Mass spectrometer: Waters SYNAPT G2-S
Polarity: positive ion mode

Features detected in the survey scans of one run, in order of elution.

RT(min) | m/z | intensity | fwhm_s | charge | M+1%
0.31 | 735.5295 | 4.3e2 | 45 | - | -
0.39 | 706.4984 | 4.5e2 | 24 | - | -
0.39 | 820.7401 | 4.1e2 | 53 | - | -
0.53 | 523.3008 | 6.2e2 | 41 | - | -
0.53 | 283.0481 | 4.7e2 | 32 | - | -
0.53 | 371.3241 | 4.0e2 | 29 | - | -
0.59 | 831.6869 | 1.6e3 | 44 | 1 | 29
0.59 | 237.1977 | 6.9e2 | 57 | - | -
0.59 | 468.5824 | 5.6e2 | 41 | - | -
0.59 | 632.1126 | 5.6e2 | 49 | - | -
0.59 | 547.3569 | 5.2e2 | 37 | - | -
0.59 | 649.4221 | 4.9e2 | 29 | - | -
0.59 | 348.1573 | 4.3e2 | 49 | - | -
0.59 | 719.5250 | 3.7e2 | 20 | - | -
0.64 | 327.1973 | 6.7e2 | 24 | - | -
0.64 | 665.4635 | 5.3e2 | 29 | - | -
0.64 | 732.1330 | 5.0e2 | 36 | - | -
0.64 | 838.2325 | 4.3e2 | 42 | - | -
0.64 | 771.5691 | 4.0e2 | 29 | - | -
0.73 | 307.1988 | 8.2e2 | 37 | - | -
0.73 | 732.5453 | 4.7e2 | 32 | - | -
0.73 | 520.1382 | 4.0e2 | 32 | - | -
0.78 | 359.2417 | 6.2e2 | 36 | - | -
0.78 | 552.5061 | 4.8e2 | 41 | - | -
0.78 | 331.1532 | 4.4e2 | 24 | - | -
0.78 | 577.5197 | 4.2e2 | 34 | - | -
0.87 | 214.2531 | 8.1e2 | 25 | - | -
0.87 | 441.2962 | 5.9e2 | 44 | - | -
0.87 | 520.3335 | 4.7e2 | 41 | - | -
0.87 | 479.6252 | 4.6e2 | 36 | - | -
0.87 | 431.3908 | 3.6e2 | 32 | - | -
0.87 | 761.5571 | 3.5e2 | 34 | - | -
0.87 | 654.5055 | 3.1e2 | 20 | - | -
0.92 | 789.6260 | 9.0e2 | 46 | - | -
0.92 | 349.1850 | 8.6e2 | 57 | - | -
0.92 | 782.1574 | 7.1e2 | 34 | - | -
0.92 | 365.2779 | 6.2e2 | 41 | - | -
0.92 | 166.1599 | 5.9e2 | 20 | - | -
0.92 | 308.2180 | 5.6e2 | 17 | - | -
0.92 | 577.3629 | 5.1e2 | 29 | - | -
